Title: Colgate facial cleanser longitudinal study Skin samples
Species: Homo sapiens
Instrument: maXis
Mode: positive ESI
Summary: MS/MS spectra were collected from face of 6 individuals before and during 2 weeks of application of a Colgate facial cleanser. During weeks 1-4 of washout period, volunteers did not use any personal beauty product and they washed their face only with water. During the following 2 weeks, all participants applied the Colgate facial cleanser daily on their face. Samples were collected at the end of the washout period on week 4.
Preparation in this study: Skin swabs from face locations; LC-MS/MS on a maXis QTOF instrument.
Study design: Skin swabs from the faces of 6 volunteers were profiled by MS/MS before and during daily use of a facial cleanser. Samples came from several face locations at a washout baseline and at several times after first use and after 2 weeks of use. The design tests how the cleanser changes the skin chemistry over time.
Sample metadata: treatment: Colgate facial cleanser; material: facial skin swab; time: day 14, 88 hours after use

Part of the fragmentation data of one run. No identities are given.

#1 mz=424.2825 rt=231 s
ProductMz	Abundance (%)
123.0407	19
133.0864	24
156.0732	17
165.0923	8
183.1131	13
205.1942	12
209.1356	16
221.1415	11
225.1075	17
231.1463	16
245.0530	22
259.1449	14
271.1625	10
274.0560	12
284.1767	14
301.1726	14
305.2060	8
327.2157	9
332.2180	8
341.1508	12
351.1820	13
362.2274	8
363.2481	8
378.2824	16
391.2149	12
396.2457	12
422.2078	13
424.2818	100

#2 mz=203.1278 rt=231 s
ProductMz	Abundance (%)
83.0759	6
111.0802	9
139.0763	25
143.0952	13
156.0647	9
175.0914	8
180.0106	6
185.1112	6
203.1307	100

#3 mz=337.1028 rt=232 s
ProductMz	Abundance (%)
134.0846	30
137.0593	34
171.1380	16
180.0784	15
181.0713	7
236.0149	11
245.1595	13
247.0901	13
260.0864	17
276.1949	17
277.1838	21
319.1613	13
319.1937	13
321.2215	28
331.0934	8
335.1447	12
335.1827	100
335.2189	28

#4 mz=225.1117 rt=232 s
ProductMz	Abundance (%)
109.0989	100
189.1234	75
206.1226	64
207.1968	71
209.2008	70

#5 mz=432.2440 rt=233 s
ProductMz	Abundance (%)
89.0636	7
147.0802	5
153.1296	5
184.0720	5
194.1221	5
220.1440	5
221.1369	7
223.0936	5
240.1069	19
241.1077	6
242.1461	6
258.1159	13
258.1525	5
277.2181	6
286.1161	8
291.1994	5
293.2163	10
304.1251	13
305.1183	7
310.2390	14
311.2156	5
312.1241	6
312.2296	5
345.2390	5
368.2106	5
399.2495	5
414.2330	18
432.2444	100

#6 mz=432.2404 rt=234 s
ProductMz	Abundance (%)
137.0939	17
153.0881	21
156.0825	28
165.1217	36
228.1191	18
229.1453	18
233.9127	22
253.1979	19
261.0441	18
289.1949	24
299.1523	19
302.1395	25
304.1203	22
305.1309	17
306.9915	26
307.1793	21
309.2051	23
311.2237	30
319.2295	20
353.2141	19
373.2272	24
395.1968	25
397.2211	19
399.2904	19
412.3064	22
430.2255	26
430.2602	20
432.2375	100

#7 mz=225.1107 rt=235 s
ProductMz	Abundance (%)
111.1157	31
124.0414	23
139.1181	22
189.1567	21
191.1490	13
207.0850	21
208.1470	13
225.1137	100

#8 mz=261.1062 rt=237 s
ProductMz	Abundance (%)
105.0664	6
107.0818	14
121.0632	11
148.1090	6
189.0181	14
198.1361	11
216.1003	6
219.0102	10
219.0950	7
221.1450	10
225.1477	6
243.1611	12
261.1029	100

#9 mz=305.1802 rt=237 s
ProductMz	Abundance (%)
79.0520	10
99.0417	19
151.0914	16
243.2373	14
245.1517	100
246.1448	15
268.1624	12
269.1854	18
279.2367	11
281.0478	8
288.1563	16
301.1416	13

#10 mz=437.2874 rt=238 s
ProductMz	Abundance (%)
161.0908	6
196.1862	7
251.1587	5
267.1035	4
293.2074	8
299.1402	5
308.1304	7
318.1837	5
337.1042	7
356.2606	5
357.1871	4
358.1996	3
371.2437	6
373.2246	6
377.1881	12
377.2305	8
383.2623	4
399.1705	3
419.2209	4
419.2720	4
420.2216	4
435.2677	24
437.2810	100

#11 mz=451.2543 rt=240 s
ProductMz	Abundance (%)
113.0542	54
139.1097	53
151.1095	34
167.1003	31
205.1113	42
206.0893	54
219.1281	29
229.1372	36
241.1393	36
241.1991	40
245.1466	39
245.1813	38
249.1090	47
251.1269	88
265.1554	36
311.2126	35
312.2251	32
353.1887	38
357.2475	33
377.1528	59
388.2089	45
389.2552	34
429.1480	45
431.2820	35
433.1539	39
449.1986	32
449.2553	100
449.2980	32

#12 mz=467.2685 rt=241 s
ProductMz	Abundance (%)
99.0455	11
99.0789	8
116.0170	7
121.0390	13
123.0707	8
139.1067	7
156.0757	9
165.0850	8
167.1098	7
207.1365	8
209.1100	8
221.1082	9
234.1908	9
237.1555	8
265.1447	8
265.1575	8
267.1530	9
285.0971	12
323.1720	7
337.2497	7
405.2132	8
419.6570	12
431.2550	9
439.2715	7
449.2581	18
465.2269	8
465.2784	16
467.2655	100

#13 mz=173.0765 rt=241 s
ProductMz	Abundance (%)
137.1313	14
150.0130	18
173.0794	100

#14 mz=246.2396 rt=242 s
ProductMz	Abundance (%)
115.0801	88
154.9994	91
194.1306	36
211.1122	62
211.1343	71
211.1740	100

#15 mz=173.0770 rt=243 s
ProductMz	Abundance (%)
88.0136	10
96.0878	10
119.0799	6
149.9812	6
150.0096	7
173.0772	100

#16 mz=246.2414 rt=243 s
ProductMz	Abundance (%)
98.0668	25
107.0694	15
147.1212	21
153.0866	16
164.1449	9
211.1392	19
213.1020	19
226.1790	17
227.1806	49
228.1961	22
229.1358	17
230.1511	25
246.2382	100

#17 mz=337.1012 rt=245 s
ProductMz	Abundance (%)
89.0581	18
95.0858	14
120.0798	12
151.0855	8
156.0719	10
167.0722	12
209.1541	15
217.1164	14
220.2054	16
222.0809	14
225.0806	2
239.9709	8
259.1801	10
276.1566	9
287.1463	8
292.1144	7
301.2086	3
313.1229	9
315.1133	7
319.2663	12
337.1008	100

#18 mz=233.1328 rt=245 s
ProductMz	Abundance (%)
91.0558	100
155.0951	31
168.0911	41
191.0917	49
192.1051	40
205.0973	40
205.1161	32

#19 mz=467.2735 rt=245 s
ProductMz	Abundance (%)
133.0825	22
137.0993	15
177.1281	13
217.1724	9
221.1255	14
233.1331	11
234.1299	9
241.1128	10
245.1376	11
249.1424	9
249.1683	9
250.1214	11
251.1172	17
259.1571	12
275.0975	10
289.1514	8
293.2029	9
309.1172	12
321.2021	14
344.2269	11
405.2774	13
429.3142	9
448.1716	9
448.2217	14
449.2377	17
449.3048	22
465.2737	9
467.2691	100

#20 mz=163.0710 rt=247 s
ProductMz	Abundance (%)
105.0350	100
116.9653	41

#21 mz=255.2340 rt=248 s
ProductMz	Abundance (%)
83.0859	14
97.0988	19
111.0852	35
117.0899	98
121.0683	29
124.1025	19
125.0893	14
139.0489	14
161.0891	13
163.0770	100
164.0812	21
167.1423	15
170.0176	17
179.1214	27
179.1837	23
199.1550	13
201.1778	7
213.1596	6
219.1984	18
219.2206	12
221.0928	27
237.2090	48
237.2389	25
238.1991	11
238.2435	23
239.1198	54
255.2357	67

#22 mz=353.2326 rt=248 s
ProductMz	Abundance (%)
102.0978	35
183.1313	57
191.0308	48
197.1279	42
197.1501	44
205.1879	52
215.1675	43
222.0459	34
223.0864	34
229.1289	40
235.1210	51
242.1708	49
264.9875	36
265.1903	35
267.1700	53
269.0894	34
277.2248	31
278.0952	38
294.1872	27
317.1971	41
328.8884	66
351.1802	71
351.2225	100

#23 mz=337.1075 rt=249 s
ProductMz	Abundance (%)
114.0446	85
176.1014	90
213.9833	55
217.1644	47
218.1137	68
219.1635	49
220.1412	87
257.2342	83
259.1837	94
298.0888	33
301.1410	100
301.1899	46
308.1479	45
316.1450	90
331.1985	67
334.1672	67
335.1958	73

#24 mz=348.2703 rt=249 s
ProductMz	Abundance (%)
91.0559	14
109.1107	11
126.0936	9
133.1018	10
139.0479	8
146.0832	10
149.0635	8
155.1020	9
157.0799	9
163.1159	10
165.1163	8
167.1402	10
171.1004	10
173.1154	86
179.1282	11
179.1433	14
183.1252	8
189.1144	11
195.1398	12
196.1531	9
211.1330	9
213.1502	100
215.1453	11
229.0815	11
277.2159	50
293.2180	15
295.2283	49
333.1664	10

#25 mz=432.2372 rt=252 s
ProductMz	Abundance (%)
76.0416	82
113.0941	61
125.0938	81
131.0825	55
143.1087	53
169.0957	78
177.1607	67
182.9507	52
196.0740	56
202.0707	65
208.0462	50
221.1339	65
226.0812	56
228.0956	61
233.1446	63
265.1612	64
277.1958	53
289.1687	74
306.2161	60
335.1859	77
339.1919	53
339.2282	64
355.2343	55
373.0141	64
387.1645	56
395.2941	100
397.2910	52
415.2680	50

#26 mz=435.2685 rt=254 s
ProductMz	Abundance (%)
106.0517	43
128.0776	39
148.0581	46
165.0902	80
175.1030	39
206.1164	54
232.1098	53
237.1149	58
244.1548	60
247.1139	49
275.1179	80
277.1901	68
288.1614	57
294.9578	78
299.1814	100
316.9871	70
317.1684	42
329.2128	47
336.1933	47
339.3527	63
363.3015	65
369.2229	49
374.2105	85
377.1707	50
377.1971	72
381.2624	54
408.1412	39
419.2677	55

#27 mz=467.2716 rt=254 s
ProductMz	Abundance (%)
87.0442	8
99.0431	8
129.0931	7
131.1232	9
134.0971	10
158.0849	11
179.1001	8
185.0417	8
193.1186	7
239.1727	10
244.9570	8
248.1287	7
265.1340	7
293.2151	8
295.1874	7
302.1508	9
307.1983	8
323.1601	7
339.2155	11
363.1331	10
397.1055	11
430.2982	9
431.3227	8
434.2483	10
443.2488	7
449.2761	8
465.2630	9
467.2737	100

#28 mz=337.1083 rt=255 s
ProductMz	Abundance (%)
98.0609	13
110.0732	14
121.0927	3
125.0974	11
131.0692	11
154.0784	10
163.1109	18
181.0479	16
181.1199	10
187.1429	3
225.0459	12
227.1976	7
234.1424	11
259.0918	12
277.1692	5
278.2171	10
279.1902	17
282.2405	12
301.2103	12
318.0812	6
319.1825	9
319.2137	12
331.2051	11
335.1373	11
335.1834	5
335.2163	18
335.2469	15
337.1062	100

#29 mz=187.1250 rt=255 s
ProductMz	Abundance (%)
81.0299	100
95.0795	45
128.9480	58
164.9728	27

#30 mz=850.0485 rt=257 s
ProductMz	Abundance (%)
157.1062	9
167.1022	12
193.1011	10
216.9506	7
228.1128	8
228.1464	6
233.0599	7
239.1183	9
245.9407	10
265.1230	8
285.9568	6
298.9116	9
306.0924	6
341.2321	8
359.9369	13
401.2326	6
471.2375	8
485.1046	8
509.2696	8
563.9760	8
635.9974	8
675.9775	21
807.9443	24
808.0078	100
808.9262	7
809.0105	15
816.5005	8
850.0493	38

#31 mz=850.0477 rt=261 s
ProductMz	Abundance (%)
79.0573	8
99.0511	11
117.0925	6
127.0781	8
146.1053	6
167.0725	6
175.9832	7
177.0907	9
179.0800	7
179.1072	6
197.1256	6
227.9286	7
237.1641	8
263.1574	6
287.1891	6
295.9409	8
318.1776	7
323.1604	8
375.2006	7
461.0204	7
523.9432	8
543.9346	16
675.9713	14
765.9506	9
808.0018	100
809.0073	25
831.3273	6
850.0419	48

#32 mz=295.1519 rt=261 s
ProductMz	Abundance (%)
111.0830	40
125.0940	21
134.1045	21
137.1338	39
141.1254	37
143.1055	9
159.1182	20
161.0941	23
167.1440	10
177.1195	20
228.0346	26
231.0665	29
231.1808	21
234.1996	20
235.2004	28
254.0463	22
259.1597	21
277.2082	31
279.1814	19
280.0667	19
293.1385	25
293.1823	39
293.2034	26
295.1500	100

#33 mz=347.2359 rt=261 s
ProductMz	Abundance (%)
99.0397	25
105.0697	18
113.0795	24
120.0793	16
123.1130	19
181.0845	33
191.1502	19
201.1200	27
205.1475	22
215.0632	14
231.1646	14
237.1857	30
257.1568	33
269.9742	14
271.9597	6
275.1159	16
287.1964	100
288.2001	43
301.2068	17
306.0930	25
325.0970	17
328.1652	17
345.2371	30

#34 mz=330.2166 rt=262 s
ProductMz	Abundance (%)
149.0483	7
149.0652	12
150.1322	10
166.0586	14
169.0786	7
172.1193	7
177.1166	10
182.0908	8
183.0864	6
195.1458	5
203.1178	7
223.1662	6
227.1291	7
231.0377	6
257.1975	9
266.1351	6
269.1990	7
277.1759	6
284.2194	8
290.9872	7
291.2292	6
293.2177	9
297.2655	4
313.1169	6
314.2706	16
317.2046	7
328.2471	6
330.2199	100

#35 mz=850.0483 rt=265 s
ProductMz	Abundance (%)
174.1250	7
205.0378	7
215.9819	7
248.9158	7
262.0606	8
305.1508	6
311.2058	8
318.9193	8
338.9033	7
359.9476	6
435.0990	11
453.2611	8
457.2678	15
464.1184	7
522.1220	10
543.9578	8
557.1232	9
655.9748	10
675.9893	34
676.9757	11
689.3262	22
690.3457	9
691.3700	7
808.0106	100
809.0125	17
811.0208	7
847.4083	8
850.0443	48

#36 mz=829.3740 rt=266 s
ProductMz	Abundance (%)
237.2164	8
243.0500	91
244.0565	9
251.0396	4
255.2320	18
256.2334	6
261.0627	7
273.2490	6
279.0713	4
359.0508	4
377.0707	100
378.0753	20
379.0747	5
395.0817	35
396.0851	8
397.0880	4
539.1102	5
557.1384	24

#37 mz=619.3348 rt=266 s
ProductMz	Abundance (%)
89.0578	3
97.0633	2
128.0819	2
133.0864	2
203.0499	3
232.1637	2
233.1665	2
234.0116	2
241.1088	2
248.0909	2
249.2424	2
255.2274	5
295.2168	2
296.1008	2
337.0976	3
347.0946	3
349.2013	2
365.0978	4
366.0980	2
432.1988	2
457.2855	9
458.2762	5
499.2581	2
503.2865	2
565.3395	2
580.3377	2
617.3822	2
619.3278	100

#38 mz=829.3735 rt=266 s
ProductMz	Abundance (%)
81.0332	6
97.0250	5
107.0469	7
132.0913	6
135.0275	9
145.0472	9
156.0798	5
163.0620	8
195.9555	5
203.1028	6
229.1190	5
233.0242	10
243.0496	100
244.0544	19
255.2319	17
261.0574	6
293.0577	6
359.0637	5
377.0707	94
378.0761	28
387.0920	5
395.0796	42
396.0805	7
419.2856	6
522.1264	7
539.3392	6
557.1375	16
814.4348	5

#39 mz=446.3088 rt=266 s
ProductMz	Abundance (%)
139.0447	9
156.0748	100
157.0733	7
169.1186	7
193.0437	9
211.1097	8
213.1438	10
225.0999	9
231.1206	8
231.2039	7
233.0782	7
239.0648	7
257.1342	10
259.1206	10
263.1361	11
271.0998	7
274.0830	9
278.1313	7
299.1400	8
309.2156	11
312.2573	8
346.8187	8
363.2679	6
407.1422	9
409.2205	9
427.2310	9
427.2790	8
427.3109	9

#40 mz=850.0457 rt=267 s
ProductMz	Abundance (%)
175.9913	7
193.0867	6
209.1355	6
223.1272	5
243.0501	7
255.2280	5
316.0511	5
334.2946	5
335.2036	6
339.9423	7
343.9653	5
365.1178	5
377.0724	7
431.9468	7
452.2355	5
458.3058	5
544.9730	5
584.9743	5
619.3448	6
620.3586	5
635.2885	7
651.7304	5
655.9789	7
675.9814	9
808.0008	100
809.0174	22
848.4238	5
850.0421	28

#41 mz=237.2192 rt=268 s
ProductMz	Abundance (%)
178.1199	100
193.1293	61
199.1558	46
208.1383	37
230.8930	35

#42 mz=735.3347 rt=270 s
ProductMz	Abundance (%)
81.0356	9
135.0767	8
177.1118	8
179.0933	9
180.1498	9
207.0676	11
240.1238	7
253.1100	8
308.2417	7
335.0914	9
345.2067	8
369.2018	8
393.2226	9
408.2542	7
409.2480	8
417.1177	9
421.1337	7
437.1762	8
440.0392	7
481.1272	8
491.2958	10
520.1933	9
529.7850	13
577.3463	7
581.3640	9
630.3705	7
731.3843	7
735.3392	100

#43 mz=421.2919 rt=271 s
ProductMz	Abundance (%)
109.1023	23
116.0710	19
180.1086	14
181.1143	16
193.0826	16
199.0925	12
209.0039	10
229.1024	14
233.1013	9
242.1848	22
257.1606	9
267.2343	19
285.1123	12
321.1606	10
346.0104	13
368.1761	17
382.2034	13
388.1785	14
401.2211	10
402.2309	14
403.2044	14
403.2664	25
404.2913	12
405.2501	15
416.2442	19
419.2279	15
419.2692	32
421.2960	100

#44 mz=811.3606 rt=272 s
ProductMz	Abundance (%)
99.0405	6
109.0276	14
125.0541	6
145.0424	17
193.0988	6
215.0130	25
233.0245	98
234.0256	16
237.2242	6
243.0450	100
244.0597	9
255.2271	33
261.0570	10
307.0940	10
342.0525	8
359.0555	90
360.0605	33
377.0634	45
378.0750	14
379.0709	9
387.0771	7
455.0995	6
495.2605	6
503.0995	26
521.1125	36
539.1130	82
540.1100	7
540.1412	8

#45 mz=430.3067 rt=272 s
ProductMz	Abundance (%)
123.0784	15
123.1056	16
126.1028	15
148.1125	16
161.1324	15
165.1229	18
177.1287	13
182.1449	16
196.1346	13
199.1250	12
209.1560	27
211.1772	12
226.1198	17
249.1876	14
253.1030	16
283.1990	16
293.1758	13
307.1000	15
313.1977	13
327.2526	14
352.2197	12
371.2587	18
377.2650	23
384.2968	18
395.2651	24
396.2628	18
396.2936	21
430.3023	100

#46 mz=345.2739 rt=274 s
ProductMz	Abundance (%)
105.0366	20
121.0989	20
151.0729	14
153.0948	27
153.1312	10
163.0750	11
168.9635	12
172.1380	11
185.1151	12
204.1877	13
205.0827	14
211.1541	8
219.1369	13
226.2156	100
233.1905	13
240.1720	9
285.1197	17
286.1914	12
287.1993	55
304.2253	9
309.2081	6
321.7247	7
325.1813	10
325.2107	17
327.1921	8
343.1849	10
345.2780	95

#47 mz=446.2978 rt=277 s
ProductMz	Abundance (%)
125.1014	18
132.1044	21
161.0915	20
183.1336	5
199.0343	10
206.0457	19
227.1786	14
240.2333	31
252.1229	16
254.2499	14
264.1111	11
285.2847	16
286.1776	10
297.1503	11
343.2177	12
359.0312	21
400.2944	12
401.3064	16
403.2454	11
409.7181	5
426.3010	7
427.2670	19
428.2545	4
428.2916	11
430.2707	14
444.2994	5
446.2986	100

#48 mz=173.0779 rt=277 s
ProductMz	Abundance (%)
114.0616	6
128.1102	11
131.9283	8
173.0797	100

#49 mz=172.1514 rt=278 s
ProductMz	Abundance (%)
100.0720	7
101.0585	30
128.1061	100
129.1099	5
142.1177	54
143.1269	37
156.1374	43
157.1369	26
161.1324	13
170.1563	28
172.1526	47

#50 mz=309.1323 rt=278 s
ProductMz	Abundance (%)
95.0846	16
117.0932	10
135.0999	13
137.0982	11
181.0832	11
196.1094	11
215.1889	10
221.2197	12
236.8787	9
251.2305	8
253.1105	6
272.1973	14
275.1934	4
293.2065	8
307.1843	14
307.2263	10
309.1291	100

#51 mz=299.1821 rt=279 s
ProductMz	Abundance (%)
89.0630	11
95.0849	5
97.1023	9
161.0966	5
179.1429	7
201.1750	2
211.2012	6
239.0749	5
239.1133	6
240.2314	6
244.1724	4
254.2487	33
258.0800	6
258.2519	8
261.2245	6
263.1698	11
264.2354	7
279.1914	3
280.0479	8
280.2354	5
281.1165	8
299.1858	100
